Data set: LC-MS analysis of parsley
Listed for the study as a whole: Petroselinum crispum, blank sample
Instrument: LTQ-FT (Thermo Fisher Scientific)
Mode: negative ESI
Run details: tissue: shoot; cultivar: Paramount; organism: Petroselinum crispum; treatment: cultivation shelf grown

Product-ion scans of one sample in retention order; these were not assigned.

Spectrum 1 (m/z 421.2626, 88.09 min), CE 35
[
134.900   4.89%
172.902   3.98%
243.139   3.86%
276.955   5.48%
289.208   6.22%
291.944   8.03%
293.314   6.09%
325.314   47.85%
339.240   80.76%
341.111   8.64%
353.160   8.70%
355.439   5.92%
357.245   100.00%
362.954   6.07%
371.143   5.96%
375.157   61.38%
377.199   15.27%
378.078   4.99%
379.345   8.33%
403.287   77.15%
406.358   15.69%
415.132   15.17%
]

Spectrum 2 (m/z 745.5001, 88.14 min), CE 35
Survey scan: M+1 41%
[
255.303   100.00%
391.200   4.90%
415.336   11.84%
465.471   4.88%
483.356   7.76%
489.364   9.99%
507.485   12.02%
617.410   2.03%
662.981   2.76%
680.996   14.04%
699.091   4.34%
701.174   2.63%
727.179   2.06%
]

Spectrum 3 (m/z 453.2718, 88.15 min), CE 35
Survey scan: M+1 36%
[
407.365   100.00%
435.188   6.37%
]

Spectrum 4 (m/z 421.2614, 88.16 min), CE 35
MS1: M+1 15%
[
138.992   3.12%
143.053   12.81%
156.887   4.81%
173.037   10.63%
201.035   9.12%
241.106   10.75%
281.157   6.41%
291.254   7.31%
301.258   11.21%
325.263   24.63%
335.206   21.77%
339.237   42.60%
341.341   9.23%
352.982   11.29%
357.283   96.92%
374.957   39.97%
375.889   11.91%
377.306   18.01%
378.464   8.92%
385.159   6.38%
403.239   100.00%
404.318   3.20%
]

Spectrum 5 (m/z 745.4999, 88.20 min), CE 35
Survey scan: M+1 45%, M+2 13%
[
255.244   72.90%
279.286   100.00%
391.096   4.86%
415.354   15.26%
465.366   10.63%
483.396   9.27%
489.362   19.43%
507.463   9.81%
681.101   8.87%
]

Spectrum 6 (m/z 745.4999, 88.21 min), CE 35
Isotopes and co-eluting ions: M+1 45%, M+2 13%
[
256.233   41.14%
279.241   100.00%
280.261   50.78%
391.125   15.78%
392.393   8.22%
415.424   19.95%
416.315   16.04%
466.194   7.76%
476.966   6.16%
483.447   3.93%
484.417   3.94%
489.419   30.13%
490.567   21.04%
507.489   6.03%
508.477   21.08%
509.273   6.48%
531.287   4.60%
615.591   6.91%
672.372   3.25%
674.196   3.85%
682.166   8.84%
702.242   7.35%
]

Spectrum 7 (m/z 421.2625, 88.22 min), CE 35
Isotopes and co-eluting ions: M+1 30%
[
175.168   14.92%
213.195   10.92%
265.246   5.87%
271.310   4.11%
315.766   3.13%
319.209   6.18%
325.179   65.97%
332.353   6.22%
336.943   4.37%
339.299   100.00%
343.200   16.88%
354.098   12.10%
357.241   87.50%
361.194   2.83%
363.308   5.75%
374.945   42.43%
377.283   10.92%
378.123   22.38%
380.430   4.21%
389.199   3.45%
395.294   3.29%
403.070   71.53%
]

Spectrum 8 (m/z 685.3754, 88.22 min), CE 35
[
249.282   12.73%
284.154   6.43%
337.055   2.69%
343.122   5.29%
347.315   5.96%
383.082   3.05%
389.246   5.85%
395.315   4.74%
432.651   6.16%
438.026   3.39%
474.304   2.74%
484.832   4.79%
609.179   6.08%
625.393   2.83%
639.104   100.00%
641.319   3.59%
642.841   2.76%
653.510   2.40%
662.173   4.62%
665.286   2.29%
667.609   2.23%
677.497   3.35%
]

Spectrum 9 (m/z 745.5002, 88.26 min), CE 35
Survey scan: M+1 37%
[
255.274   91.16%
279.335   100.00%
391.117   3.50%
415.234   20.97%
465.330   6.19%
483.385   3.73%
489.429   15.41%
507.323   12.78%
598.932   3.08%
681.169   10.36%
699.562   3.59%
727.984   3.06%
]

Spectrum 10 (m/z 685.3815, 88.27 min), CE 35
[
234.947   2.81%
249.203   28.10%
389.658   3.49%
407.293   4.00%
431.391   2.52%
449.251   3.70%
473.340   4.47%
485.067   9.12%
531.295   2.86%
555.061   10.22%
556.448   5.66%
559.065   5.73%
571.638   4.13%
635.307   3.71%
639.186   100.00%
649.197   6.18%
667.339   14.66%
]

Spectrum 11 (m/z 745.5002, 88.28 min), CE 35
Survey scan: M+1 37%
[
255.284   100.00%
280.343   71.00%
392.267   3.37%
393.159   3.59%
415.324   29.13%
416.220   16.21%
465.555   4.07%
472.417   3.20%
479.951   2.44%
483.516   3.90%
484.345   8.45%
489.224   16.37%
490.525   3.73%
507.380   8.56%
508.385   13.54%
556.426   2.10%
682.137   2.65%
686.342   3.49%
700.453   17.88%
728.342   2.26%
]

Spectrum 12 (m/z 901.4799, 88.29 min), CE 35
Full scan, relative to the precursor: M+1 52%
[
361.201   38.23%
367.112   28.10%
412.239   17.22%
531.173   10.64%
559.190   12.21%
577.184   10.03%
723.298   17.18%
754.746   19.02%
756.164   38.26%
766.811   11.16%
785.268   22.80%
815.390   47.22%
839.800   31.71%
854.890   34.20%
855.553   9.59%
857.099   23.00%
857.836   15.00%
869.588   9.00%
883.108   100.00%
883.862   32.89%
884.633   59.96%
899.648   21.94%
]

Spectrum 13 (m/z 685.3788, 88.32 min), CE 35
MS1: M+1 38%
[
249.233   31.13%
389.397   3.16%
407.295   9.66%
485.198   6.26%
494.293   2.05%
539.499   3.26%
556.480   2.39%
607.105   3.52%
621.403   2.56%
639.236   100.00%
657.705   3.33%
667.512   2.07%
]

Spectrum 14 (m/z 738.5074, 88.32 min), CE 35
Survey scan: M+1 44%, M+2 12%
[
279.268   100.00%
476.342   13.11%
]

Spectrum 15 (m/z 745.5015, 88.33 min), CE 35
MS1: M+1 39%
[
243.290   4.36%
256.314   25.07%
259.262   3.83%
279.340   100.00%
280.268   44.80%
391.399   14.51%
392.162   4.64%
415.340   14.97%
416.382   10.15%
465.515   5.65%
466.564   3.04%
483.232   6.76%
489.365   10.98%
490.467   6.87%
507.321   11.20%
508.599   5.84%
600.605   3.70%
614.317   2.62%
649.986   5.09%
681.888   6.32%
718.945   6.78%
728.123   15.42%
]

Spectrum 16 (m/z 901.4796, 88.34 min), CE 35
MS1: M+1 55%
[
344.214   14.67%
557.128   22.62%
561.594   18.64%
621.359   29.00%
657.229   22.55%
745.550   10.09%
759.151   39.65%
761.640   8.15%
802.957   16.65%
817.495   34.89%
831.295   21.13%
835.340   9.58%
847.056   11.52%
855.541   30.25%
880.957   100.00%
882.887   25.90%
883.556   31.69%
884.723   9.55%
]

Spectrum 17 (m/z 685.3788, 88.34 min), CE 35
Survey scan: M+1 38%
[
250.068   7.53%
253.144   4.60%
490.477   5.51%
553.739   2.22%
557.387   2.79%
586.062   5.33%
602.106   2.11%
614.325   2.10%
639.102   30.35%
640.181   100.00%
656.693   2.18%
658.062   2.14%
658.927   3.47%
668.453   14.07%
669.286   6.00%
671.605   5.73%
]

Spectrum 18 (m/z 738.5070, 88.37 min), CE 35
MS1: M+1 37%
[
240.919   5.49%
259.092   2.63%
261.213   13.77%
296.329   2.22%
388.440   5.83%
458.390   21.47%
476.409   100.00%
594.013   2.69%
608.116   2.28%
638.546   3.10%
650.523   6.31%
654.229   2.11%
692.058   22.30%
692.943   2.68%
694.394   7.64%
703.010   5.03%
703.664   2.23%
720.449   20.45%
721.821   5.51%
733.857   5.21%
]

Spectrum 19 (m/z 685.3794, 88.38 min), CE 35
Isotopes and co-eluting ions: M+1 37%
[
299.370   4.39%
375.070   2.80%
389.339   2.65%
390.427   2.14%
391.296   4.17%
407.306   7.93%
408.214   2.31%
422.953   2.51%
439.150   3.23%
449.430   6.00%
486.406   2.49%
493.789   2.91%
582.503   7.90%
614.709   4.29%
625.396   3.87%
632.661   2.12%
639.073   15.99%
639.726   26.20%
640.381   100.00%
641.805   2.29%
668.138   2.89%
670.812   2.60%
]

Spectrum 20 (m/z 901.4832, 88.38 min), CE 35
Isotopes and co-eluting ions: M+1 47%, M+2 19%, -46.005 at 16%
[
431.167   15.15%
496.218   59.86%
544.973   6.95%
581.158   12.16%
609.591   31.79%
641.457   18.23%
654.944   31.37%
675.402   26.56%
733.466   19.62%
737.780   6.50%
755.755   13.78%
776.645   29.49%
786.377   13.26%
817.449   50.54%
854.881   100.00%
855.729   16.77%
857.530   34.03%
862.715   8.36%
865.725   5.21%
868.466   23.14%
878.429   3.86%
883.634   21.35%
]

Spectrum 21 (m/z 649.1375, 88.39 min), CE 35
[
319.665   2.47%
350.092   3.86%
420.515   2.58%
421.463   3.81%
430.933   2.98%
449.470   2.96%
495.384   3.26%
506.372   3.64%
554.619   8.40%
565.034   4.51%
567.270   3.05%
577.336   4.71%
584.086   4.46%
594.257   2.58%
595.280   4.41%
605.218   100.00%
607.562   7.05%
612.365   6.74%
616.426   5.96%
630.787   13.75%
631.455   6.71%
638.403   14.14%
]

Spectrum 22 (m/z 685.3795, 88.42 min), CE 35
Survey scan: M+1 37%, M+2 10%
[
249.176   21.37%
250.238   15.98%
264.221   4.11%
407.215   4.46%
408.151   3.84%
449.260   3.41%
485.123   5.03%
486.287   9.12%
639.122   37.60%
640.199   100.00%
668.525   6.93%
]

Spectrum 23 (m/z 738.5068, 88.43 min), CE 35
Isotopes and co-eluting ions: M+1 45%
[
279.286   100.00%
458.655   2.81%
476.447   8.50%
720.241   4.43%
]

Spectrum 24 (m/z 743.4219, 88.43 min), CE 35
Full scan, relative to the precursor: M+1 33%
[
267.160   3.97%
293.282   13.96%
311.665   4.25%
321.182   3.93%
327.166   8.26%
373.122   4.04%
413.270   3.46%
496.008   7.29%
507.318   100.00%
530.514   5.44%
537.718   6.64%
549.347   4.83%
567.481   26.05%
611.379   4.82%
614.576   3.61%
671.771   9.59%
673.955   11.40%
692.195   8.35%
699.567   4.25%
707.724   4.83%
725.161   9.74%
725.889   32.96%
]

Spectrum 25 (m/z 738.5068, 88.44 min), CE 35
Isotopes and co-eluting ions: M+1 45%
[
279.287   99.71%
280.308   100.00%
395.681   3.70%
476.449   11.63%
477.477   13.00%
537.210   2.53%
593.514   2.27%
638.131   2.62%
659.339   2.09%
667.540   4.15%
685.309   2.22%
693.329   25.93%
711.008   2.75%
717.517   5.33%
721.217   5.52%
729.981   2.90%
]

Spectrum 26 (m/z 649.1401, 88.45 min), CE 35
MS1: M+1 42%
[
265.313   3.30%
267.272   5.53%
297.018   2.89%
310.253   3.23%
339.091   4.69%
357.192   3.77%
360.988   6.08%
371.124   4.52%
405.169   4.67%
433.254   9.72%
459.109   8.94%
543.804   7.53%
548.588   6.30%
554.608   3.07%
561.352   14.10%
586.596   3.07%
588.244   5.50%
594.719   2.87%
595.672   6.99%
602.572   11.68%
605.249   100.00%
631.018   14.89%
]

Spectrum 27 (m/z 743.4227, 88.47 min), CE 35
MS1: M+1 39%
[
277.321   7.50%
313.151   10.70%
385.686   14.29%
412.334   12.56%
443.448   8.89%
447.273   6.70%
452.932   4.43%
466.958   10.70%
489.317   4.82%
497.427   13.45%
507.470   100.00%
537.346   7.89%
573.302   14.59%
611.535   13.53%
612.177   17.68%
655.548   48.24%
656.714   13.13%
683.523   17.69%
685.425   9.59%
697.476   23.45%
724.161   25.98%
725.033   26.37%
]

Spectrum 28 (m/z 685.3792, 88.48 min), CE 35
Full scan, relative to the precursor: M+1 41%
[
236.857   2.61%
249.134   7.48%
250.004   6.80%
250.762   7.10%
295.202   2.76%
317.126   2.67%
375.038   3.98%
451.414   3.26%
485.759   5.58%
519.086   6.14%
540.920   3.05%
555.457   2.47%
578.148   2.74%
596.491   2.53%
603.388   2.90%
619.337   4.79%
639.844   8.38%
641.132   100.00%
643.297   9.39%
651.284   10.22%
669.033   5.30%
669.704   7.45%
]

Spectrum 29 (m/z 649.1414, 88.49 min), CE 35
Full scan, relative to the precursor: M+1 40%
[
217.007   5.38%
246.758   4.48%
255.302   7.44%
323.166   2.51%
335.150   3.76%
336.204   3.48%
369.238   3.64%
425.511   3.73%
508.568   5.42%
514.455   3.10%
572.569   11.95%
584.398   2.34%
585.465   5.11%
589.416   7.09%
593.597   12.25%
602.860   12.45%
603.616   15.99%
605.210   100.00%
610.442   3.11%
614.646   2.51%
616.564   3.86%
630.275   6.58%
]

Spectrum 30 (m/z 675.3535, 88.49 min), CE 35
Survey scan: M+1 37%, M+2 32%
[
198.928   50.49%
280.252   23.72%
363.425   34.35%
471.455   50.73%
502.427   17.13%
503.157   14.34%
508.258   12.62%
521.301   7.56%
541.409   15.59%
563.881   12.07%
577.179   32.84%
591.495   19.41%
593.806   8.84%
601.717   100.00%
617.579   15.14%
621.451   35.08%
639.966   42.31%
645.629   18.79%
647.229   15.58%
653.325   42.77%
656.800   57.28%
657.814   96.14%
]

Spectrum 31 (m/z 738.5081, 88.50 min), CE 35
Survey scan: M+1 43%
[
235.151   3.80%
279.341   100.00%
476.461   18.84%
477.566   8.40%
677.149   2.07%
692.638   4.04%
693.263   16.75%
703.242   2.76%
721.735   2.91%
]

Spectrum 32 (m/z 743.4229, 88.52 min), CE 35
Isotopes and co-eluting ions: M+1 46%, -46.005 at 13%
[
251.218   27.37%
278.971   12.23%
294.352   6.95%
301.144   6.80%
412.320   31.67%
413.365   17.68%
429.765   9.36%
507.308   100.00%
541.040   6.18%
630.152   5.25%
636.839   26.46%
652.083   5.75%
656.591   19.87%
679.555   12.62%
697.082   41.21%
697.949   24.96%
707.335   4.76%
711.143   19.85%
711.859   15.56%
724.902   44.95%
725.605   10.68%
726.544   4.75%
]

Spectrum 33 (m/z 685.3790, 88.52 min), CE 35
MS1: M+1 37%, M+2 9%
[
249.254   18.02%
250.278   9.95%
251.040   3.95%
317.274   3.18%
407.118   5.74%
408.107   10.20%
409.119   2.84%
487.315   4.13%
517.235   3.11%
548.666   3.24%
551.613   3.58%
559.257   3.74%
563.123   4.38%
571.590   3.62%
603.095   5.03%
639.276   10.16%
641.115   100.00%
641.959   13.73%
643.514   3.50%
668.697   6.20%
669.567   5.98%
671.056   3.74%
]

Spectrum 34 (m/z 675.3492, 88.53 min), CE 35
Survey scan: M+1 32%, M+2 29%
[
245.112   35.35%
249.187   22.91%
270.826   23.90%
279.105   17.52%
338.907   21.98%
363.347   14.83%
364.274   39.09%
373.202   16.60%
421.386   96.58%
461.382   24.56%
497.006   61.18%
505.719   100.00%
529.500   41.65%
535.568   21.44%
543.456   30.88%
573.583   24.72%
590.712   48.02%
599.480   39.26%
611.540   69.09%
631.776   70.56%
655.003   20.23%
665.879   49.66%
]

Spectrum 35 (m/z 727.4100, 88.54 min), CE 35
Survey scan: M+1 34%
[
385.122   4.03%
397.188   8.46%
518.894   2.44%
535.032   2.83%
641.711   5.04%
681.271   100.00%
682.671   4.28%
683.640   3.28%
686.508   3.43%
708.507   8.41%
709.722   2.65%
]

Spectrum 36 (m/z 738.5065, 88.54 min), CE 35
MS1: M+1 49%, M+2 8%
[
261.245   2.13%
279.341   100.00%
280.248   45.73%
408.778   2.07%
443.200   2.51%
447.384   3.49%
459.512   2.49%
476.246   15.31%
477.297   14.36%
529.154   4.37%
555.361   4.33%
599.983   3.51%
631.232   2.51%
693.277   7.29%
695.315   3.27%
708.541   2.59%
718.383   2.02%
721.403   8.56%
]

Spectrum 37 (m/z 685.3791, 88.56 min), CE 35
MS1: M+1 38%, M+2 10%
[
251.308   4.90%
277.274   3.93%
295.145   10.89%
369.363   3.02%
408.235   9.78%
409.155   10.99%
449.515   2.13%
473.377   3.39%
486.268   2.12%
487.083   3.74%
556.138   2.25%
602.862   3.09%
619.251   11.57%
625.549   2.87%
626.602   3.47%
630.576   2.65%
639.504   6.51%
640.770   35.99%
641.374   100.00%
643.669   2.29%
651.634   4.10%
655.426   5.32%
]

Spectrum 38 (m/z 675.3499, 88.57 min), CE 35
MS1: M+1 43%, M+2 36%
[
236.841   27.34%
242.961   11.25%
311.818   19.25%
333.093   39.16%
347.200   39.99%
393.177   27.71%
397.478   29.08%
407.415   82.08%
423.299   26.56%
430.281   21.53%
435.204   36.43%
465.398   18.68%
531.549   45.61%
606.573   19.49%
628.823   37.89%
629.544   26.61%
631.970   13.67%
637.482   12.74%
638.993   22.79%
656.866   75.88%
657.669   100.00%
660.026   14.54%
]

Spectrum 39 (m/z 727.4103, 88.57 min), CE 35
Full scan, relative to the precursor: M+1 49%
[
279.271   4.14%
339.060   5.07%
361.123   4.21%
397.027   6.12%
463.477   4.27%
513.250   5.07%
553.261   2.80%
559.431   2.79%
593.104   4.11%
624.600   3.57%
639.360   2.36%
643.239   3.75%
654.631   4.32%
663.233   3.00%
665.851   2.38%
679.844   4.93%
681.321   100.00%
684.445   3.98%
699.109   5.91%
708.451   11.05%
709.339   3.58%
712.512   2.15%
]

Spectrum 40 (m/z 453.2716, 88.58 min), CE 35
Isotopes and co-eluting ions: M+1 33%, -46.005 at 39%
[
407.369   100.00%
435.258   4.75%
]

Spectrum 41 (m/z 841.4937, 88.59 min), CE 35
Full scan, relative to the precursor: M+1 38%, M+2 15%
[
269.107   67.72%
363.395   100.00%
545.450   34.89%
587.074   29.79%
605.258   37.99%
623.633   26.00%
732.909   33.91%
759.441   35.60%
769.633   22.81%
783.513   30.08%
791.549   30.13%
795.062   49.19%
795.953   20.24%
797.875   20.28%
804.832   22.23%
807.305   64.99%
811.465   31.47%
818.975   52.39%
822.824   65.53%
823.672   34.45%
824.878   27.51%
832.580   70.36%
]

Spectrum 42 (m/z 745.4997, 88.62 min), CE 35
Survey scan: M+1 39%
[
255.229   61.96%
279.326   100.00%
391.156   6.61%
415.363   14.27%
465.394   7.43%
483.417   9.05%
489.404   13.94%
507.410   19.36%
508.288   2.13%
681.100   17.60%
]

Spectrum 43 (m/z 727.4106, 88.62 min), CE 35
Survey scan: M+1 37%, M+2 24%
[
277.287   2.31%
284.991   3.10%
313.089   5.71%
417.370   2.71%
431.402   7.30%
437.406   7.22%
447.208   12.30%
529.025   3.69%
551.446   4.24%
593.237   2.45%
659.216   2.40%
663.311   4.06%
667.601   2.60%
671.175   2.39%
681.313   100.00%
698.856   2.25%
708.781   10.18%
709.744   3.84%
711.436   4.54%
]

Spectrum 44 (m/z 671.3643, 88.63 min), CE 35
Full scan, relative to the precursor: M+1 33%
[
213.123   9.27%
235.214   5.86%
275.025   3.83%
277.325   100.00%
279.306   3.00%
331.315   3.06%
349.252   25.71%
393.413   3.12%
397.490   3.34%
409.167   3.63%
415.398   3.88%
507.514   2.33%
537.254   3.48%
581.190   8.29%
587.399   4.01%
610.344   2.55%
611.491   10.47%
625.615   2.47%
626.882   9.27%
635.715   4.56%
642.713   2.98%
653.329   16.02%
]

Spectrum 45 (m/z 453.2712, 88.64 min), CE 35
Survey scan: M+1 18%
[
407.358   100.00%
435.097   6.05%
]

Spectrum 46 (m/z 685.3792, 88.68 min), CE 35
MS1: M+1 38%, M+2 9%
[
249.250   20.81%
389.041   3.06%
407.253   6.89%
485.139   5.55%
621.610   2.29%
639.244   100.00%
]

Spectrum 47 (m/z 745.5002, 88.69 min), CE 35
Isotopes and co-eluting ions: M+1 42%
[
279.250   100.00%
391.297   5.08%
415.221   15.71%
465.225   7.93%
483.392   6.77%
489.415   13.68%
507.475   13.51%
565.319   2.93%
680.988   11.90%
701.718   5.03%
709.477   3.34%
727.347   5.14%
]

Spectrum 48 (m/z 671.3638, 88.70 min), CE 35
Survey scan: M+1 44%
[
213.039   4.52%
235.004   12.57%
277.337   100.00%
305.110   9.87%
308.943   9.29%
348.912   9.48%
413.298   2.38%
469.113   14.12%
523.152   4.93%
539.230   2.65%
541.683   2.18%
551.669   5.93%
553.526   15.89%
572.000   5.54%
578.970   3.40%
611.287   12.88%
624.969   3.03%
635.188   6.38%
637.548   4.64%
640.612   14.09%
653.472   44.41%
]

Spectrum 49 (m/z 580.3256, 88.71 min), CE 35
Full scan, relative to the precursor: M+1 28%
[
347.370   5.26%
365.343   11.35%
562.360   100.00%
]

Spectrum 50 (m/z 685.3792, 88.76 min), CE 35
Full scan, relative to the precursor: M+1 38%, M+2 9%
[
249.285   18.77%
389.234   5.37%
407.223   6.10%
485.278   4.69%
621.485   2.23%
639.121   100.00%
]

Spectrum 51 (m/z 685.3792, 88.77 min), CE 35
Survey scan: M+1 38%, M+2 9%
[
249.249   19.56%
390.472   3.61%
406.932   7.52%
408.335   9.36%
449.285   3.34%
484.941   7.57%
485.803   2.56%
622.607   3.91%
638.042   3.52%
639.374   95.26%
640.375   100.00%
668.409   5.67%
]

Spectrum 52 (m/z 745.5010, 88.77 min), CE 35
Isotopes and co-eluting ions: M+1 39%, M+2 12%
[
279.334   100.00%
391.293   7.09%
415.324   19.49%
465.286   4.32%
483.417   7.95%
489.414   14.89%
507.356   10.30%
508.695   2.15%
681.133   23.27%
699.382   2.68%
713.569   2.85%
727.834   3.15%
]

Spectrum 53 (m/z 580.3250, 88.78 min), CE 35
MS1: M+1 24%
[
347.335   5.40%
365.436   11.61%
562.443   100.00%
]

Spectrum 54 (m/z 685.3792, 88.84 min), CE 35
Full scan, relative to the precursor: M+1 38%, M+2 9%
[
235.246   2.38%
389.259   4.12%
407.155   9.44%
423.220   2.62%
485.059   5.54%
621.594   2.47%
638.678   4.85%
639.296   100.00%
]

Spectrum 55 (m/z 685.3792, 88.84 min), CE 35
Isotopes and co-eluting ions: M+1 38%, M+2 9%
[
249.246   18.57%
280.111   3.12%
390.282   2.33%
407.420   5.11%
408.108   4.02%
485.276   4.72%
603.714   5.58%
639.435   43.14%
640.201   100.00%
668.051   9.19%
668.675   2.05%
669.530   3.10%
]

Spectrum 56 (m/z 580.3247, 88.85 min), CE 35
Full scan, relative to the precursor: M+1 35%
[
347.392   6.03%
365.316   9.60%
562.336   100.00%
]

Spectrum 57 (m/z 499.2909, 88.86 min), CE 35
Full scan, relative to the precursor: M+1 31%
[
164.050   18.16%
187.026   16.19%
243.109   23.18%
249.172   33.13%
301.347   20.08%
335.383   22.24%
339.229   18.76%
364.931   20.23%
369.432   20.25%
381.088   19.89%
385.475   13.46%
397.207   39.43%
408.350   17.07%
409.453   37.72%
414.785   24.66%
437.480   28.88%
452.915   14.55%
455.505   45.73%
466.251   30.32%
474.263   14.70%
480.546   24.93%
481.448   100.00%
]

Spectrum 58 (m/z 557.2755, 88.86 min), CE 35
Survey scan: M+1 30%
[
163.050   13.67%
249.246   100.00%
263.317   2.70%
473.186   2.87%
493.096   3.65%
513.287   13.68%
539.001   8.07%
]

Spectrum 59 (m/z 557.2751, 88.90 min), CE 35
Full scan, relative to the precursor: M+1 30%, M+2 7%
[
162.919   27.37%
249.248   100.00%
263.322   9.79%
273.039   4.52%
375.297   2.24%
393.423   3.51%
513.152   24.68%
513.803   2.67%
539.530   4.34%
]

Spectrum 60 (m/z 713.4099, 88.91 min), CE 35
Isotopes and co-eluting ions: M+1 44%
[
249.197   46.29%
253.257   3.87%
256.279   8.75%
283.323   7.54%
325.321   5.71%
337.703   5.45%
376.783   4.83%
416.381   7.72%
428.442   3.97%
446.178   14.53%
460.529   9.78%
485.058   100.00%
645.793   4.07%
647.684   6.60%
666.809   15.14%
667.423   67.58%
669.166   37.92%
670.843   5.99%
680.745   7.21%
681.617   6.35%
685.386   6.97%
694.958   4.13%
]
